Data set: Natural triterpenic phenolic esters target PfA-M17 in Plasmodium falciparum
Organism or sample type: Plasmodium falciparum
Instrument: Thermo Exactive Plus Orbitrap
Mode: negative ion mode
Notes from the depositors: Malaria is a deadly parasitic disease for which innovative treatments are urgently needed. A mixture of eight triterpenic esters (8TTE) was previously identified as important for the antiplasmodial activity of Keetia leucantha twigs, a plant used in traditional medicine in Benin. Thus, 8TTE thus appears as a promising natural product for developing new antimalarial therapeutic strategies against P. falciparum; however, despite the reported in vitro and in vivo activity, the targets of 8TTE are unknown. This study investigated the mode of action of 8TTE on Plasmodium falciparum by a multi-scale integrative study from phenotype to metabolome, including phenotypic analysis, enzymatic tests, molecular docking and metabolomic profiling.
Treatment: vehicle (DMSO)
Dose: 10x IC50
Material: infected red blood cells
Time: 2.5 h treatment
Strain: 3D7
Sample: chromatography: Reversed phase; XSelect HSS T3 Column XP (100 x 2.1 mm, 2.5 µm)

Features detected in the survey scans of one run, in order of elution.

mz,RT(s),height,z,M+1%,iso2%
320.206,1072,6.9e5,-,-,-
395.289,1072,5.6e5,-,-,-
268.131,1073,3.8e5,-,-,-
533.414,1073,2.1e6,1,26,7
573.409,1073,1.7e6,1,33,6
584.498,1073,1.0e6,1,41,-
547.430,1073,9.9e5,1,36,-
362.270,1073,6.7e5,1,16,17
581.450,1073,6.5e5,1,33,-
459.378,1073,4.7e5,1,24,-
601.513,1074,1.1e6,1,37,-
301.211,1074,1.0e6,1,15,-
406.277,1074,6.0e5,1,20,-
530.404,1074,5.7e5,1,28,-
353.279,1074,1.5e6,1,22,-
545.414,1074,5.0e5,1,35,-
483.305,1075,5.1e5,1,28,-
557.414,1076,2.5e6,1,35,-
529.419,1076,1.7e6,1,33,-
289.164,1076,1.2e6,1,16,22
300.261,1076,5.9e5,-,-,-
585.518,1076,1.6e6,1,38,-
344.206,1076,8.9e5,1,25,-
599.461,1076,5.0e5,1,23,-
510.425,1076,4.5e5,1,37,-
514.409,1077,1.7e6,1,28,-
270.133,1077,1.4e6,1,15,-
568.503,1077,1.2e6,1,28,-
555.435,1077,7.4e5,1,30,-
526.456,1077,7.1e5,1,33,-
558.445,1077,4.7e5,1,32,-
509.429,1077,4.1e5,1,30,40
545.451,1077,4.1e5,1,32,-
511.409,1077,2.2e6,1,28,-
531.435,1077,1.7e6,1,34,-
289.211,1077,1.6e6,1,18,-
514.456,1077,1.6e6,1,31,-
528.435,1077,7.7e5,1,42,-
591.505,1077,7.6e5,1,41,-
583.466,1077,7.5e5,1,30,-
320.234,1077,7.5e5,-,-,-
389.286,1077,7.0e5,-,-,-
460.362,1077,6.8e5,-,-,-
524.404,1077,6.0e5,1,34,-
582.482,1077,4.8e5,1,30,-
482.203,1077,4.7e5,-,-,-
302.159,1077,4.6e5,-,-,-
380.245,1077,4.5e5,-,-,-
543.399,1077,4.2e5,-,-,-
444.367,1077,4.0e5,-,-,-
598.477,1077,3.9e5,1,39,-
421.341,1077,3.8e5,-,-,-
390.282,1078,1.6e6,1,19,-
499.409,1078,7.7e5,1,29,-
252.195,1078,4.4e5,-,-,-
587.461,1078,4.3e5,1,32,-
516.424,1078,4.2e5,-,-,-
555.471,1078,4.2e5,-,-,-
585.482,1078,3.8e5,-,-,-
443.383,1078,2.9e6,1,26,-
542.451,1078,2.8e6,1,33,6
527.404,1078,2.6e6,1,30,-
543.435,1078,2.4e6,1,28,-
508.409,1078,1.8e6,1,29,-
260.149,1078,1.7e6,1,15,-
653.555,1078,1.3e6,1,41,-
270.206,1078,1.3e6,1,14,-
366.260,1078,1.3e6,-,-,-
344.279,1078,1.0e6,-,-,-
458.346,1078,7.6e5,1,28,-
304.175,1078,7.3e5,1,16,-
326.232,1078,6.6e5,1,23,-
285.252,1078,6.5e5,-,-,-
457.362,1078,4.1e5,1,34,-
497.430,1079,3.9e6,1,32,5
344.242,1079,7.3e5,-,-,-
278.152,1079,6.0e5,-,-,-
515.331,1079,4.2e5,-,-,-
317.206,1079,3.9e6,1,15,-
257.186,1079,1.8e6,1,16,-
485.357,1079,1.3e6,1,29,-
456.294,1079,3.8e5,-,-,-
553.456,1080,3.4e6,1,33,6
466.326,1080,1.2e6,1,31,-
318.190,1080,1.0e6,-,-,-
511.372,1080,7.4e5,1,29,-
447.295,1080,5.0e5,1,25,-
501.316,1080,4.7e5,-,-,-
442.279,1080,4.6e5,-,-,-
458.310,1080,4.0e5,-,-,-
500.332,1080,3.8e5,-,-,-
466.290,1081,3.6e6,1,26,4
471.341,1081,2.8e6,1,25,-
328.211,1081,2.7e6,1,20,-
511.336,1081,1.5e6,1,34,-
264.136,1081,1.0e6,-,-,-
541.383,1081,7.5e5,-,-,-
458.274,1081,3.8e5,-,-,-
356.242,1081,6.3e5,1,26,-
385.305,1082,2.9e6,1,23,-
255.122,1082,1.9e6,1,14,-
275.185,1082,4.1e5,-,-,-
541.347,1083,3.0e6,1,30,5
565.455,1083,2.3e6,1,36,5
485.285,1083,2.3e6,1,28,-
522.352,1083,7.9e5,1,36,-
597.409,1083,7.7e5,1,40,-
527.367,1083,5.9e5,1,31,-
515.294,1083,5.5e5,-,-,-
487.300,1083,4.6e5,-,-,-
388.268,1083,3.9e5,-,-,-
266.133,1083,3.9e5,-,-,-
489.316,1083,6.2e5,1,25,-
452.311,1083,4.2e5,-,-,-
368.242,1084,5.6e5,-,-,-
301.175,1085,4.1e5,-,-,-
316.167,1085,4.0e5,-,-,-
331.222,1085,4.7e5,-,-,-
492.415,1086,5.3e5,-,-,-
253.191,1086,2.3e6,1,18,-
298.273,1086,4.2e5,-,-,-
538.456,1086,3.8e5,-,-,-
525.425,1087,1.5e6,1,37,-
512.441,1087,7.6e5,1,44,-
300.180,1087,3.4e6,1,19,-
507.341,1087,2.3e6,1,26,-
261.169,1087,9.0e5,-,-,-
343.222,1087,7.4e5,-,-,-
556.357,1087,5.4e5,-,-,-
533.391,1087,3.9e5,-,-,-
469.289,1088,2.9e6,1,26,5
525.352,1088,2.7e6,1,29,-
450.296,1088,1.9e6,1,26,-
287.196,1088,1.8e6,1,17,-
457.326,1088,1.3e6,1,27,-
539.331,1088,1.0e6,1,36,-
480.342,1088,9.3e5,1,23,-
465.294,1088,7.1e5,-,-,-
340.248,1088,5.1e5,-,-,-
402.248,1088,4.8e5,-,-,-
552.436,1088,4.2e5,-,-,-
473.321,1088,3.4e6,1,30,5
443.311,1088,2.1e6,1,23,-
499.300,1088,1.9e6,1,25,-
540.363,1088,1.7e6,1,30,-
385.269,1088,1.1e6,-,-,-
400.232,1088,8.2e5,1,26,-
454.325,1088,7.9e5,1,40,-
386.253,1088,7.3e5,-,-,-
485.340,1088,5.7e5,-,-,-
288.161,1088,5.1e5,-,-,-
510.389,1089,3.0e6,1,32,5
332.168,1089,1.5e6,-,-,-
459.305,1089,1.0e6,1,24,-
524.368,1089,7.4e5,1,35,-
256.227,1089,7.1e5,-,-,-
553.347,1089,6.0e5,1,31,-
439.280,1089,3.9e5,-,-,-
475.276,1090,3.0e6,1,28,-
523.336,1090,2.2e6,1,30,-
484.337,1090,1.9e6,-,-,-
308.146,1090,1.3e6,1,17,-
472.308,1090,1.1e6,1,17,-
578.415,1090,1.0e6,1,34,-
262.120,1090,9.6e5,1,17,30
436.217,1090,6.3e5,-,-,-
413.358,1090,6.3e5,-,-,-
497.321,1090,6.0e5,1,33,-
486.316,1090,4.2e5,-,-,-
317.206,1091,2.7e6,1,15,-
585.409,1091,7.4e5,1,33,-
331.171,1091,7.3e5,-,-,-
537.352,1091,7.1e5,1,29,-
472.289,1091,5.5e5,1,36,-
482.357,1091,5.3e5,1,29,-
542.378,1091,4.8e5,-,-,-
526.347,1091,4.8e5,-,-,-
481.289,1091,4.3e5,-,-,-
512.321,1091,3.7e5,-,-,-
470.321,1091,2.0e6,1,26,-
351.264,1091,1.6e6,1,23,-
451.316,1091,1.3e6,1,27,45
424.089,1091,1.1e6,1,15,-
282.243,1091,9.5e5,1,25,-
483.305,1091,9.0e5,-,-,-
543.362,1091,8.8e5,1,34,-
441.295,1091,7.8e5,1,24,-
538.384,1091,7.1e5,-,-,-
509.321,1091,6.2e5,1,25,-
362.217,1091,5.7e5,1,22,-
582.446,1091,4.4e5,-,-,-
554.378,1091,3.8e5,-,-,-
493.326,1092,5.6e5,-,-,-
284.186,1092,2.8e6,1,16,-
512.368,1092,6.8e5,1,32,-
315.191,1092,4.7e5,-,-,-
434.301,1093,2.7e6,1,25,-
495.342,1093,2.6e6,1,30,-
255.170,1093,1.6e6,1,16,-
310.164,1093,1.5e6,1,16,-
303.191,1093,9.9e5,-,-,-
513.352,1093,8.0e5,1,28,-
483.342,1093,6.0e5,-,-,-
576.399,1093,5.6e5,1,39,-
538.347,1093,4.4e5,-,-,-
370.258,1094,1.2e6,1,18,-
384.274,1094,6.5e5,-,-,-
455.347,1094,4.0e5,-,-,-
356.279,1094,1.1e6,1,24,-
302.232,1094,4.8e5,-,-,-
499.446,1095,8.7e5,1,36,-
346.185,1095,7.5e5,1,18,-
527.440,1095,6.4e5,1,30,-
438.284,1095,4.0e5,-,-,-
304.175,1096,3.6e6,1,17,4
352.248,1096,2.7e6,1,23,-
468.342,1096,1.3e6,1,27,-
497.357,1096,1.2e6,1,24,-
260.149,1096,1.2e6,1,14,-
443.347,1096,7.4e5,1,24,-
411.321,1096,6.3e5,1,29,-
471.342,1096,6.0e5,-,-,-
529.420,1096,4.8e5,-,-,-
420.274,1096,4.2e5,-,-,-
274.165,1096,1.4e6,1,14,-
328.284,1096,9.4e5,1,23,-
555.326,1096,7.3e5,1,30,-
412.269,1096,6.1e5,-,-,-
298.237,1096,4.9e5,-,-,-
439.316,1097,2.6e6,1,29,-
284.149,1097,1.2e6,1,15,-
354.263,1097,4.2e5,-,-,-
286.237,1097,1.2e6,1,17,-
593.378,1097,7.2e5,1,32,-
252.196,1097,6.5e5,-,-,-
481.399,1097,4.3e5,-,-,-
468.306,1098,2.8e6,1,27,-
283.154,1098,7.4e5,-,-,-
421.305,1099,3.0e6,1,27,-
526.420,1099,9.6e5,1,31,-
506.357,1099,5.0e5,-,-,-
277.131,1099,4.1e5,-,-,-
301.211,1099,1.5e6,1,16,-
452.311,1099,1.5e6,-,-,-
536.368,1099,1.1e6,1,32,-
383.290,1099,9.6e5,1,21,-
425.337,1099,7.1e5,1,26,-
340.284,1099,6.0e5,-,-,-
327.264,1099,4.2e5,-,-,-
315.264,1099,4.2e5,-,-,-
428.311,1100,2.0e6,1,26,-
293.186,1100,7.0e5,-,-,-
436.316,1100,6.1e5,1,26,-
309.217,1100,5.9e5,-,-,-
520.373,1100,4.3e5,-,-,-
345.194,1100,4.0e5,-,-,-
251.175,1101,3.1e6,1,16,-
355.295,1101,4.3e5,-,-,-
387.321,1101,3.8e5,-,-,-
349.188,1101,3.8e5,-,-,-
399.357,1102,2.0e6,1,25,-
296.221,1102,1.6e6,1,19,-
453.441,1102,1.1e6,1,32,-
299.196,1102,6.9e5,-,-,-
299.268,1103,3.1e6,1,18,-
556.357,1103,7.5e5,1,25,-
329.207,1103,6.9e5,1,18,-
481.326,1103,1.6e6,1,25,-
509.321,1103,8.3e5,1,30,-
339.300,1103,4.3e5,-,-,-
523.336,1104,2.2e6,1,30,-
566.451,1104,5.4e5,1,35,-
469.326,1104,2.2e6,1,24,-
311.196,1104,2.1e6,1,18,-
399.321,1105,1.6e6,1,23,-
528.399,1105,5.1e5,1,31,-
612.420,1105,4.0e5,-,-,-
525.352,1105,3.9e6,1,30,4
526.384,1105,3.7e6,1,31,5
527.368,1105,2.3e6,1,29,-
454.279,1105,1.6e6,1,25,-
456.295,1105,1.4e6,1,28,-
526.336,1105,1.3e6,1,24,-
595.394,1105,1.3e6,1,31,-
334.178,1105,1.1e6,1,17,29
261.196,1105,5.2e5,-,-,-
472.326,1105,5.1e5,-,-,-
470.310,1105,5.0e5,-,-,-
596.425,1105,4.8e5,1,43,-
458.310,1105,3.9e5,-,-,-
528.352,1106,3.5e6,1,28,4
529.383,1106,1.4e6,1,34,-
553.383,1106,5.9e5,1,30,-
269.087,1106,5.2e5,-,-,-
459.294,1106,4.4e5,-,-,-
598.441,1106,3.0e6,1,36,6
545.378,1106,5.4e5,1,31,-
542.378,1106,4.6e5,1,28,-
387.285,1107,9.5e5,1,21,-
567.399,1107,4.4e5,-,-,-
266.139,1108,2.1e6,1,15,-
335.209,1108,1.4e6,1,16,32
298.210,1108,6.3e5,-,-,-
584.498,1108,4.4e5,1,34,-
298.273,1108,4.0e6,1,18,-
294.242,1108,6.9e5,-,-,-
601.404,1108,6.0e5,1,31,-
401.336,1109,7.0e5,1,26,-
368.315,1109,5.3e5,-,-,-
367.295,1110,1.7e6,1,23,-
356.206,1110,3.3e6,1,21,-
283.237,1110,9.2e5,1,18,-
285.180,1110,7.4e5,-,-,-
319.214,1110,5.1e5,-,-,-
512.357,1110,4.6e5,-,-,-
581.414,1111,1.6e6,1,35,-
551.404,1111,4.1e5,-,-,-
510.388,1112,2.2e6,1,34,-
411.321,1112,7.5e5,1,25,-
553.420,1112,4.2e5,-,-,-
573.405,1112,3.1e6,1,36,6
511.373,1112,2.2e6,1,28,-
567.471,1112,2.1e6,1,35,-
551.368,1112,9.9e5,1,31,-
572.408,1112,8.1e5,-,-,-
579.399,1112,7.8e5,1,31,-
493.363,1112,7.4e5,1,27,-
583.466,1112,6.8e5,1,35,-
253.167,1112,4.9e5,-,-,-
636.492,1112,4.8e5,1,34,-
332.222,1112,4.2e5,-,-,-
256.191,1112,4.1e5,-,-,-
510.342,1112,4.1e5,-,-,-
569.414,1112,4.0e5,-,-,-
547.409,1113,3.5e6,1,33,5
318.182,1113,2.7e6,1,17,31
370.258,1113,1.9e6,-,-,-
565.419,1113,1.6e6,1,35,-
539.368,1113,1.3e6,1,28,-
326.213,1113,8.2e5,1,20,-
331.237,1113,5.1e5,-,-,-
523.373,1114,3.1e6,1,29,-
583.430,1114,1.6e6,1,33,-
426.321,1114,7.9e5,1,25,-
266.175,1114,3.4e6,1,16,-
337.285,1114,8.9e5,1,23,-
294.206,1115,1.0e6,1,19,-
492.331,1115,9.4e5,-,-,-
292.154,1115,3.9e5,-,-,-
329.243,1117,4.0e6,1,18,-
525.388,1117,2.8e6,1,29,-
362.217,1117,1.3e6,1,18,-
529.347,1117,1.3e6,1,34,-
299.196,1117,9.0e5,-,-,-
299.149,1117,6.3e5,-,-,-
352.188,1117,6.1e5,-,-,-
495.378,1117,5.2e5,-,-,-
362.196,1117,4.9e5,-,-,-
338.173,1117,4.5e5,-,-,-
545.378,1118,1.7e6,1,27,-
353.279,1118,1.5e6,1,20,-
471.342,1118,1.5e6,1,24,-
269.186,1118,1.5e6,1,14,-
559.394,1118,1.1e6,1,31,-
542.415,1118,9.1e5,1,38,-
485.357,1118,7.6e5,1,25,-
453.331,1118,7.1e5,1,23,-
285.189,1118,5.9e5,-,-,-
269.222,1118,5.2e5,-,-,-
543.399,1118,4.2e5,-,-,-
512.404,1118,4.0e5,-,-,-
312.180,1118,3.4e6,-,-,-
455.347,1118,3.2e6,1,27,-
284.149,1118,3.0e6,1,17,-
304.192,1118,2.3e6,1,13,-
369.274,1118,1.5e6,1,23,-
264.159,1118,9.3e5,-,-,-
401.300,1118,7.0e5,-,-,-
279.159,1118,5.7e5,-,-,-
517.383,1118,4.7e5,-,-,-
526.420,1118,3.9e5,-,-,-
312.216,1119,3.6e6,1,18,6
497.430,1119,1.3e6,1,35,-
365.243,1119,1.3e6,1,21,-
305.186,1119,7.4e5,-,-,-
413.300,1119,1.1e6,1,26,-
267.159,1119,1.0e6,-,-,-
456.295,1119,1.0e6,1,26,-
331.222,1119,8.7e5,-,-,-
250.143,1119,4.7e5,-,-,-
334.222,1120,3.1e6,1,17,-
252.159,1120,1.9e6,1,16,-
328.175,1120,1.4e6,-,-,-
475.337,1120,9.7e5,1,31,-
589.477,1120,8.7e5,1,37,-
434.310,1120,7.7e5,-,-,-
501.352,1120,7.6e5,-,-,-
409.342,1120,6.9e5,-,-,-
292.191,1120,6.2e5,-,-,-
390.284,1120,4.6e5,-,-,-
